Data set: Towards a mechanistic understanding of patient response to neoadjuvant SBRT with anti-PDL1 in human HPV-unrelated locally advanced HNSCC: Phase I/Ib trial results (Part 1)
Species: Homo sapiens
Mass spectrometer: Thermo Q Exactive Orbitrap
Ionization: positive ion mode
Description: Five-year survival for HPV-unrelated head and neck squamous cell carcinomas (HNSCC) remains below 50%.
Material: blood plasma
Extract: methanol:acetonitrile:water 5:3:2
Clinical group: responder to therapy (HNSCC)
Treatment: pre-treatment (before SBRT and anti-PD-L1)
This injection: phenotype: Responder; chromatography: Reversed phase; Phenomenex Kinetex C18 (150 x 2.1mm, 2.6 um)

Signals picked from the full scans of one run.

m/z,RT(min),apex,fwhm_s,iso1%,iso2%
148.051,3.47,2.4e4,2,-,-
145.985,3.47,2.3e4,2,-,-
198.077,3.47,2.0e4,3,-,-
784.584,3.48,1.7e5,2,44,-
783.571,3.48,1.6e5,3,-,-
808.582,3.48,1.3e5,5,-,-
369.351,3.48,1.3e5,2,-,-
787.603,3.48,1.2e5,3,45,-
146.118,3.48,8.7e4,2,-,-
703.574,3.48,8.4e4,3,-,-
804.551,3.48,7.1e4,8,62,-
338.341,3.48,5.4e4,4,-,-
164.118,3.48,4.6e4,15,-,-
122.097,3.48,3.9e4,2,-,-
155.081,3.48,3.9e4,17,-,-
169.108,3.48,3.9e4,19,-,-
108.081,3.48,3.8e4,5,-,-
156.113,3.48,3.2e4,18,-,-
217.120,3.48,2.8e4,7,-,-
109.023,3.48,2.4e4,5,-,-
139.123,3.48,5.2e4,5,-,-
279.159,3.48,4.0e4,31,-,-
155.118,3.48,3.5e4,18,-,-
164.095,3.48,2.9e4,21,-,-
96.081,3.48,2.8e4,2,-,-
125.108,3.49,1.1e5,18,-,-
99.019,3.49,6.6e4,5,-,-
82.639,3.49,5.3e4,13,-,-
83.486,3.49,5.1e4,6,-,-
110.060,3.49,4.9e4,30,-,-
225.060,3.49,4.7e4,12,-,-
255.232,3.49,3.8e4,30,-,-
113.091,3.49,3.6e4,17,-,-
322.077,3.49,3.1e4,16,-,-
119.047,3.49,2.6e4,5,-,-
99.044,3.49,2.4e4,18,-,-
98.097,3.49,2.3e4,7,-,-
213.088,3.49,1.9e4,3,-,-
123.075,3.50,1.9e5,35,-,-
97.053,3.50,5.4e4,6,-,-
121.051,3.50,3.6e4,27,-,-
181.145,3.50,3.5e4,26,-,-
129.055,3.50,3.3e4,30,-,-
299.258,3.50,2.4e4,10,-,-
194.112,3.50,1.6e4,3,-,-
182.985,3.50,2.7e5,2,-,-
136.062,3.50,2.4e5,36,-,-
125.082,3.50,1.9e5,34,-,-
154.061,3.50,1.7e5,27,-,-
143.930,3.50,1.6e5,24,-,-
195.088,3.50,1.5e5,48,-,-
121.076,3.50,1.1e5,26,-,-
181.108,3.50,1.1e5,32,-,-
211.082,3.50,9.5e4,21,-,-
113.035,3.50,9.5e4,34,-,-
167.129,3.50,9.3e4,19,-,-
355.070,3.50,7.8e4,25,-,-
157.061,3.50,7.7e4,23,-,-
185.941,3.50,7.6e4,30,-,-
138.995,3.50,7.1e4,2,-,-
158.092,3.50,7.0e4,24,-,-
128.046,3.50,7.0e4,23,-,-
110.035,3.50,6.4e4,24,-,-
67.030,3.50,6.2e4,18,-,-
171.149,3.50,6.1e4,34,-,-
113.060,3.50,5.6e4,2,-,-
520.139,3.50,5.2e4,31,-,-
169.072,3.50,4.7e4,23,-,-
148.074,3.50,4.6e4,17,-,-
206.067,3.50,3.3e4,17,-,-
110.522,3.50,3.2e4,3,-,-
111.021,3.50,3.0e4,10,-,-
208.083,3.50,2.9e4,22,-,-
156.065,3.50,2.8e4,6,-,-
256.263,3.50,2.7e4,4,-,-
178.117,3.50,2.4e4,1,-,-
112.059,3.50,2.3e4,9,-,-
199.180,3.50,2.3e4,3,-,-
164.057,3.50,2.0e4,4,-,-
269.211,3.50,1.9e4,2,-,-
127.070,3.50,1.8e4,4,-,-
138.103,3.51,2.4e5,27,-,-
88.076,3.51,1.4e5,19,-,-
192.124,3.51,6.0e4,25,-,-
117.022,3.51,4.9e4,24,-,-
125.035,3.51,3.6e4,25,-,-
158.154,3.51,2.5e4,18,-,-
99.045,3.51,2.0e4,4,-,-
103.956,3.51,1.9e4,3,-,-
100.113,3.51,3.1e4,6,-,-
851.250,3.51,3.1e4,4,-,-
173.079,3.51,2.9e4,8,-,-
86.097,3.53,6.6e4,28,-,-
113.060,3.53,5.1e4,2,-,-
154.134,3.53,4.6e4,19,-,-
127.123,3.53,3.4e4,11,-,-
129.102,3.53,3.2e4,17,-,-
102.068,3.53,2.5e4,3,-,-
139.106,3.53,2.0e4,6,-,-
374.098,3.53,2.0e4,2,-,-
336.326,3.53,1.1e5,2,-,-
100.076,3.53,1.0e5,35,-,-
131.045,3.53,7.0e4,14,-,-
136.022,3.53,5.1e4,25,-,-
194.140,3.53,5.0e4,17,-,-
89.072,3.53,3.9e4,13,-,-
159.113,3.53,3.3e4,17,-,-
151.087,3.53,2.3e4,10,-,-
82.066,3.54,1.9e5,34,-,-
82.042,3.54,6.3e4,17,-,-
116.058,3.54,4.8e4,27,-,-
86.037,3.54,4.0e4,6,-,-
108.064,3.54,3.7e4,30,-,-
595.156,3.54,2.8e4,11,-,-
205.017,3.54,2.2e4,5,-,-
72.058,3.54,2.0e4,5,-,-
153.113,3.54,2.3e5,16,-,-
70.066,3.54,2.1e5,19,-,-
113.108,3.54,1.9e5,7,-,-
72.082,3.54,1.3e5,27,-,-
140.118,3.54,1.2e5,23,-,-
152.118,3.54,1.1e5,16,-,-
155.129,3.54,1.0e5,27,-,-
72.065,3.54,8.3e4,34,-,-
139.098,3.54,6.8e4,23,-,-
165.031,3.54,3.9e4,35,-,-
133.076,3.54,3.5e4,19,-,-
250.093,3.54,3.2e4,9,-,-
108.045,3.54,2.7e4,18,-,-
136.051,3.55,1.7e5,32,-,-
176.093,3.55,1.5e5,27,-,-
137.090,3.55,8.4e4,27,-,-
189.077,3.55,4.8e4,8,-,-
152.045,3.55,4.4e4,28,-,-
167.931,3.55,4.3e4,16,-,-
202.072,3.55,3.9e4,23,-,-
197.067,3.55,3.7e4,24,-,-
175.061,3.55,2.9e4,26,-,-
75.101,3.55,2.3e4,4,-,-
595.135,3.55,2.3e4,4,-,-
127.070,3.55,2.2e4,4,-,-
145.050,3.55,1.9e4,3,-,-
268.263,3.55,1.8e4,2,-,-
97.053,3.56,7.2e4,4,-,-
154.086,3.56,3.3e4,12,-,-
585.270,3.56,8.9e4,2,-,-
113.060,3.56,5.0e4,10,-,-
167.093,3.57,2.3e5,33,9,-
667.176,3.57,5.1e4,13,-,-
124.059,3.57,3.3e4,11,-,-
611.167,3.57,3.0e4,35,-,-
118.040,3.57,2.5e4,12,-,-
83.025,3.57,2.5e4,9,-,-
152.101,3.57,2.1e4,6,-,-
180.096,3.57,3.4e5,38,-,-
112.051,3.57,2.5e5,30,-,-
97.040,3.57,2.2e5,29,-,-
181.072,3.57,1.5e5,28,-,-
137.046,3.57,1.2e5,52,-,-
125.054,3.57,1.1e5,33,-,-
133.061,3.57,1.0e5,23,-,-
139.061,3.57,9.5e4,24,-,-
145.061,3.57,9.2e4,22,-,-
166.061,3.57,7.9e4,21,-,-
141.102,3.57,7.6e4,27,-,-
111.075,3.57,7.6e4,26,-,-
153.085,3.57,6.6e4,29,-,-
155.093,3.57,6.6e4,32,-,-
114.055,3.57,6.6e4,27,-,-
170.056,3.57,6.2e4,27,-,-
463.130,3.57,6.2e4,48,-,-
149.090,3.57,5.4e4,25,-,-
257.114,3.57,4.7e4,25,-,-
83.082,3.57,4.4e4,12,-,-
125.059,3.57,4.3e4,17,-,-
149.045,3.57,4.2e4,29,-,-
96.045,3.57,4.0e4,29,-,-
219.107,3.57,3.9e4,27,-,-
234.098,3.57,3.8e4,24,-,-
155.056,3.57,3.4e4,21,-,-
148.051,3.57,2.9e4,15,-,-
119.047,3.57,2.3e4,4,-,-
208.957,3.57,2.2e4,2,-,-
91.051,3.57,2.0e4,3,-,-
142.050,3.57,1.7e4,3,-,-
125.095,3.58,2.7e4,4,-,-
100.113,3.58,2.3e4,6,-,-
176.106,3.58,1.8e5,30,-,-
176.101,3.58,5.4e4,23,-,-
83.487,3.58,3.9e4,4,-,-
106.053,3.58,3.5e4,31,-,-
228.124,3.58,2.7e4,7,-,-
213.088,3.58,2.5e4,3,-,-
178.117,3.58,2.3e4,2,-,-
185.082,3.58,1.9e4,3,-,-
269.211,3.58,1.9e4,4,-,-
391.284,3.59,5.8e4,4,-,-
189.101,3.59,4.5e4,27,-,-
178.097,3.59,3.7e4,32,-,-
122.035,3.59,3.7e4,25,-,-
135.075,3.60,3.5e4,15,-,-
143.045,3.60,3.2e4,27,-,-
176.082,3.60,2.5e4,13,-,-
135.055,3.60,2.4e4,9,-,-
218.140,3.60,1.7e4,2,-,-
206.140,3.60,3.2e4,22,-,-
253.216,3.60,2.1e4,5,-,-
171.076,3.61,3.7e4,39,-,-
114.068,3.61,3.6e4,38,-,-
138.055,3.61,3.4e4,11,-,-
668.176,3.61,2.8e4,35,-,-
154.093,3.61,2.6e4,4,-,-
109.023,3.61,1.9e4,2,-,-
197.103,3.61,3.3e5,39,-,-
174.090,3.61,1.7e5,30,11,-
141.079,3.61,1.1e5,20,-,-
109.040,3.61,1.1e5,30,-,-
146.071,3.61,9.9e4,26,-,-
373.097,3.61,8.7e4,28,-,-
168.040,3.61,7.1e4,30,-,-
147.079,3.61,5.6e4,18,-,-
149.023,3.61,5.4e4,31,-,-
160.087,3.61,4.8e4,16,-,-
179.056,3.61,4.2e4,24,-,-
212.093,3.61,3.2e4,7,-,-
92.038,3.61,3.2e4,7,-,-
447.117,3.61,3.1e4,35,-,-
158.071,3.61,3.0e4,3,-,-
281.052,3.61,1.9e4,4,-,-
133.064,3.62,9.6e4,29,-,-
124.063,3.62,4.1e4,35,-,-
123.069,3.62,2.4e4,12,-,-
96.081,3.62,2.3e4,7,-,-
256.263,3.62,2.1e4,2,-,-
156.040,3.63,8.5e4,22,-,-
82.043,3.63,5.9e4,10,-,-
86.037,3.63,3.1e4,9,-,-
156.065,3.63,2.2e4,1,-,-
101.035,3.63,3.4e5,29,-,-
100.051,3.63,3.2e5,32,-,-
90.056,3.63,3.1e5,16,-,-
128.118,3.63,2.7e5,19,-,-
99.092,3.63,2.0e5,27,-,-
74.048,3.63,2.0e5,17,-,-
84.033,3.63,1.4e5,21,-,-
92.035,3.63,1.3e5,17,-,-
88.040,3.63,9.7e4,16,-,-
117.030,3.63,9.5e4,6,-,-
116.082,3.63,7.3e4,6,-,-
126.030,3.63,7.0e4,27,-,-
114.103,3.63,6.6e4,19,-,-
77.044,3.63,6.6e4,13,-,-
170.092,3.63,5.9e4,28,-,-
100.027,3.63,4.7e4,10,-,-
106.050,3.63,4.6e4,8,-,-
109.059,3.63,4.5e4,24,-,-
104.071,3.63,4.4e4,16,-,-
97.060,3.63,4.1e4,18,-,-
180.124,3.63,3.9e4,21,-,-
86.072,3.63,3.7e4,27,-,-
86.085,3.63,3.6e4,6,-,-
119.082,3.63,3.5e4,7,-,-
75.032,3.63,2.6e4,5,-,-
81.054,3.63,2.3e4,2,-,-
104.108,3.64,3.4e5,1,-,-
192.088,3.64,5.5e4,23,-,-
94.066,3.64,4.5e4,26,-,-
199.180,3.64,2.3e4,7,-,-
137.095,3.64,3.1e4,6,-,-
243.135,3.64,2.4e4,5,-,-
164.106,3.64,2.3e4,6,-,-
168.096,3.65,2.2e4,5,-,-
70.041,3.66,4.7e4,11,-,-
761.588,3.66,1.4e5,3,24,-
787.603,3.66,8.8e4,2,-,-
781.555,3.66,8.4e4,3,-,-
139.050,3.66,7.7e4,30,-,-
103.051,3.66,7.6e4,34,-,-
111.067,3.66,6.5e4,24,-,-
112.095,3.66,5.2e4,17,-,-
209.103,3.66,3.9e4,8,-,-
231.135,3.66,3.7e4,24,-,-
191.129,3.66,3.5e4,29,-,-
810.596,3.66,3.1e4,3,-,-
85.048,3.66,3.1e4,14,-,-
254.248,3.66,3.0e4,12,-,-
89.035,3.66,2.9e4,5,-,-
256.263,3.66,2.7e4,2,-,-
173.079,3.66,2.7e4,5,-,-
137.988,3.66,2.6e4,2,-,-
213.088,3.66,2.6e4,6,-,-
217.096,3.66,2.5e4,7,-,-
368.425,3.66,2.4e4,4,-,-
228.124,3.66,2.2e4,2,-,-
123.056,3.67,3.7e5,5,-,-
107.061,3.67,3.6e5,30,-,-
165.077,3.67,3.6e5,30,9,-
96.069,3.67,3.6e5,27,-,-
223.064,3.67,3.5e5,48,-,-
135.067,3.67,3.2e5,30,6,26
177.077,3.67,3.0e5,30,8,-
84.058,3.67,2.8e5,46,-,-
147.067,3.67,2.8e5,27,-,-
97.064,3.67,2.8e5,30,-,-
153.090,3.67,2.7e5,39,-,-
151.098,3.67,2.7e5,27,10,-
200.093,3.67,2.7e5,25,-,-
139.074,3.67,2.7e5,38,-,-
159.076,3.67,2.5e5,49,-,-
82.053,3.67,2.4e5,16,-,-
123.067,3.67,2.4e5,27,-,-
202.109,3.67,2.3e5,27,10,-
98.048,3.67,2.3e5,30,-,-
127.087,3.67,2.2e5,34,-,-
177.113,3.67,2.0e5,26,12,-
150.103,3.67,2.0e5,27,-,-
193.108,3.67,1.9e5,30,-,-
86.061,3.67,1.8e5,34,-,-
123.079,3.67,1.7e5,27,-,-
191.093,3.67,1.6e5,27,-,-
159.067,3.67,1.5e5,25,-,-
188.093,3.67,1.5e5,26,-,-
206.104,3.67,1.5e5,30,-,-
164.082,3.67,1.4e5,35,-,-
73.041,3.67,1.3e5,34,-,-
173.082,3.67,1.3e5,20,-,-
204.088,3.67,1.2e5,5,-,-
151.074,3.67,1.2e5,34,-,-
133.051,3.67,1.2e5,27,-,-
132.056,3.67,1.2e5,27,-,-
150.090,3.67,1.2e5,29,-,-
174.077,3.67,1.1e5,7,-,-
220.119,3.67,1.1e5,30,-,-
190.072,3.67,1.1e5,30,-,-
162.090,3.67,1.1e5,29,-,-
139.070,3.67,1.0e5,30,-,-
190.109,3.67,9.7e4,22,-,-
165.090,3.67,9.6e4,31,-,-
214.109,3.67,8.7e4,26,-,-
182.092,3.67,8.6e4,28,-,-
80.038,3.67,8.5e4,8,-,-
119.061,3.67,8.4e4,26,-,-
187.097,3.67,8.3e4,31,-,-
99.075,3.67,8.2e4,27,-,-
207.124,3.67,7.6e4,34,-,-
186.077,3.67,7.3e4,12,-,-
198.087,3.67,7.3e4,35,-,-
232.119,3.67,7.1e4,5,-,-
162.066,3.67,7.0e4,12,-,-
162.103,3.67,6.9e4,28,-,-
110.084,3.67,6.1e4,16,-,-
204.124,3.67,6.0e4,24,-,-
227.104,3.67,5.9e4,9,-,-
138.086,3.67,5.6e4,30,-,-
207.088,3.67,5.5e4,8,-,-
215.104,3.67,5.5e4,5,-,-
216.124,3.67,5.4e4,12,-,-
230.104,3.67,5.4e4,8,-,-
241.119,3.67,5.3e4,6,-,-
126.079,3.67,5.1e4,22,-,-
225.098,3.67,5.0e4,27,-,-
69.054,3.67,4.8e4,30,-,-
216.088,3.67,4.8e4,12,-,-
86.037,3.67,4.7e4,6,-,-
168.113,3.67,4.4e4,23,-,-
192.101,3.67,4.3e4,21,-,-
155.069,3.67,4.3e4,31,-,-
245.114,3.67,4.3e4,9,-,-
70.030,3.67,4.2e4,18,-,-
389.111,3.67,4.2e4,27,-,-
144.077,3.67,3.9e4,18,-,-
178.072,3.67,3.8e4,25,-,-
203.093,3.67,3.7e4,30,-,-
537.149,3.67,3.7e4,28,-,-
164.069,3.67,3.7e4,29,-,-
142.110,3.67,3.6e4,25,-,-
116.107,3.67,3.6e4,25,-,-
201.101,3.67,3.4e4,25,-,-
239.104,3.67,3.3e4,17,-,-
217.120,3.67,3.3e4,7,-,-
142.050,3.67,3.2e4,6,-,-
244.119,3.67,3.1e4,5,-,-
155.056,3.67,3.0e4,7,-,-
127.062,3.67,2.8e4,28,-,-
194.104,3.67,2.8e4,2,-,-
145.050,3.67,2.5e4,4,-,-
231.099,3.67,2.4e4,6,-,-
99.044,3.67,2.2e4,6,-,-
87.045,3.67,2.1e4,11,-,-
445.120,3.67,1.4e5,35,41,-
149.095,3.67,1.0e5,35,-,-
73.072,3.67,8.9e4,29,-,-
593.157,3.67,6.9e4,31,61,-
128.058,3.67,6.8e4,11,-,-
220.083,3.67,5.5e4,8,-,-
66.035,3.67,4.7e4,27,-,-
224.012,3.67,3.5e4,9,-,-
169.977,3.67,3.0e4,3,-,-
259.130,3.67,2.9e4,6,-,-
118.040,3.67,2.2e4,3,-,-
